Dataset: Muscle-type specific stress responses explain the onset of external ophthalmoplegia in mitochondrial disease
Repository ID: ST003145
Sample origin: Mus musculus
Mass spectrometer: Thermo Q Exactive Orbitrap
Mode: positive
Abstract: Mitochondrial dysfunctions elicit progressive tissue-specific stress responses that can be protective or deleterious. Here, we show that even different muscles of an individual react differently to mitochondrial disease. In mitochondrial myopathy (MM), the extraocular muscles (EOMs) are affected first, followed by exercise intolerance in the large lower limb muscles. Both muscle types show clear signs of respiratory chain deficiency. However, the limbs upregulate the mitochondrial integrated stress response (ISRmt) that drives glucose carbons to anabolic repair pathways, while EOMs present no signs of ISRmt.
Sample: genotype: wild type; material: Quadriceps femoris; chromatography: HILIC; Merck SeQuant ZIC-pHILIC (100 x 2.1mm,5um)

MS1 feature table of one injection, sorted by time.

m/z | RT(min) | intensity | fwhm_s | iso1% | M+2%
157.097 | 7.28 | 1.6e5 | 11 | - | -
209.103 | 7.28 | 1.5e5 | 13 | - | -
112.087 | 7.28 | 1.4e5 | 18 | - | -
229.061 | 7.28 | 1.3e5 | 49 | - | -
132.066 | 7.28 | 1.3e5 | 15 | - | -
156.175 | 7.28 | 1.2e5 | 6 | - | -
110.071 | 7.28 | 1.2e5 | 9 | - | -
75.055 | 7.28 | 1.2e5 | 14 | - | -
210.170 | 7.28 | 1.1e5 | 28 | - | -
125.107 | 7.28 | 1.1e5 | 30 | - | -
160.097 | 7.28 | 9.3e4 | 6 | - | -
194.089 | 7.28 | 9.2e4 | 11 | - | -
376.162 | 7.28 | 9.2e4 | 7 | - | -
158.118 | 7.28 | 8.8e4 | 12 | - | -
575.124 | 7.28 | 8.3e4 | 8 | - | -
169.086 | 7.30 | 1.2e5 | 25 | - | -
174.149 | 7.34 | 3.0e5 | 16 | - | -
502.158 | 7.34 | 1.5e5 | 5 | - | -
203.184 | 7.34 | 9.9e4 | 26 | - | -
284.197 | 7.34 | 8.8e4 | 27 | - | -
201.112 | 7.34 | 8.0e4 | 21 | - | -
253.105 | 7.34 | 7.9e4 | 8 | - | -
473.178 | 7.36 | 1.6e6 | 13 | 21 | -
357.250 | 7.36 | 4.9e5 | 19 | 20 | -
298.097 | 7.36 | 1.5e5 | 20 | - | -
213.112 | 7.36 | 1.5e5 | 36 | - | -
173.042 | 7.36 | 1.4e5 | 9 | - | -
246.134 | 7.36 | 9.1e4 | 35 | - | -
235.080 | 7.36 | 8.9e4 | 12 | - | -
229.170 | 7.38 | 1.8e5 | 9 | - | -
143.073 | 7.38 | 1.5e5 | 5 | - | -
279.159 | 7.38 | 1.1e5 | 14 | - | -
371.315 | 7.38 | 1.1e5 | 8 | - | -
350.692 | 7.38 | 8.8e4 | 7 | - | -
383.218 | 7.38 | 8.0e4 | 9 | - | -
144.982 | 7.40 | 3.7e5 | 43 | - | -
124.059 | 7.40 | 2.4e5 | 19 | - | -
133.072 | 7.40 | 2.0e5 | 8 | - | -
151.097 | 7.40 | 1.9e5 | 26 | - | -
99.055 | 7.40 | 1.4e5 | 6 | - | -
210.087 | 7.40 | 8.7e4 | 11 | - | -
146.060 | 7.42 | 1.8e6 | 14 | 9 | -
144.081 | 7.42 | 1.7e6 | 14 | 12 | -
170.060 | 7.42 | 1.2e6 | 14 | - | -
202.180 | 7.42 | 7.6e5 | 44 | - | -
229.167 | 7.42 | 4.5e5 | 19 | - | -
72.081 | 7.42 | 4.2e5 | 7 | - | -
163.133 | 7.42 | 3.3e5 | 58 | - | -
310.140 | 7.42 | 2.7e5 | 18 | - | -
177.069 | 7.42 | 2.4e5 | 22 | - | -
227.079 | 7.42 | 2.2e5 | 13 | - | -
182.092 | 7.42 | 2.2e5 | 12 | - | -
225.196 | 7.42 | 2.2e5 | 19 | - | -
142.065 | 7.42 | 2.0e5 | 14 | - | -
301.151 | 7.42 | 2.0e5 | 21 | - | -
140.047 | 7.42 | 1.9e5 | 12 | - | -
130.065 | 7.42 | 1.8e5 | 15 | - | -
128.071 | 7.42 | 1.8e5 | 18 | - | -
156.077 | 7.42 | 1.7e5 | 22 | - | -
199.064 | 7.42 | 1.6e5 | 12 | - | -
89.107 | 7.42 | 1.5e5 | 12 | - | -
115.070 | 7.42 | 1.4e5 | 19 | - | -
111.055 | 7.42 | 1.3e5 | 16 | - | -
123.079 | 7.42 | 1.3e5 | 7 | - | -
172.097 | 7.42 | 1.2e5 | 20 | - | -
82.065 | 7.42 | 1.2e5 | 18 | - | -
115.054 | 7.42 | 1.1e5 | 8 | - | -
211.133 | 7.42 | 1.1e5 | 22 | - | -
229.095 | 7.42 | 1.0e5 | 9 | - | -
353.143 | 7.42 | 9.4e4 | 15 | - | -
189.067 | 7.42 | 8.9e4 | 15 | - | -
401.246 | 7.42 | 8.8e4 | 11 | - | -
72.044 | 7.42 | 8.7e4 | 27 | - | -
116.107 | 7.44 | 1.9e6 | 6 | - | -
290.135 | 7.44 | 2.3e5 | 13 | - | -
203.139 | 7.44 | 1.8e5 | 12 | - | -
312.130 | 7.44 | 1.4e5 | 14 | - | -
117.057 | 7.44 | 1.1e5 | 14 | - | -
287.135 | 7.46 | 1.5e6 | 15 | 13 | -
298.151 | 7.46 | 1.2e6 | 16 | 15 | -
409.187 | 7.46 | 7.5e5 | 11 | 27 | -
416.185 | 7.46 | 5.8e5 | 15 | 26 | -
158.081 | 7.46 | 1.2e5 | 26 | - | -
126.055 | 7.46 | 9.2e4 | 12 | - | -
443.227 | 7.46 | 9.2e4 | 36 | - | -
243.053 | 7.46 | 8.0e4 | 14 | - | -
159.092 | 7.48 | 9.7e5 | 14 | - | -
182.048 | 7.48 | 6.3e5 | 16 | - | -
132.081 | 7.48 | 5.1e5 | 14 | - | -
118.065 | 7.48 | 4.2e5 | 13 | - | -
147.076 | 7.48 | 3.7e5 | 16 | - | -
121.040 | 7.48 | 3.4e5 | 12 | - | -
143.073 | 7.48 | 3.2e5 | 12 | - | -
138.060 | 7.48 | 2.6e5 | 13 | - | -
205.106 | 7.48 | 2.3e5 | 13 | - | -
70.065 | 7.48 | 2.3e5 | 8 | - | -
188.062 | 7.48 | 1.9e5 | 12 | - | -
160.076 | 7.48 | 1.9e5 | 16 | - | -
139.044 | 7.48 | 1.6e5 | 8 | - | -
140.062 | 7.48 | 1.1e5 | 11 | - | -
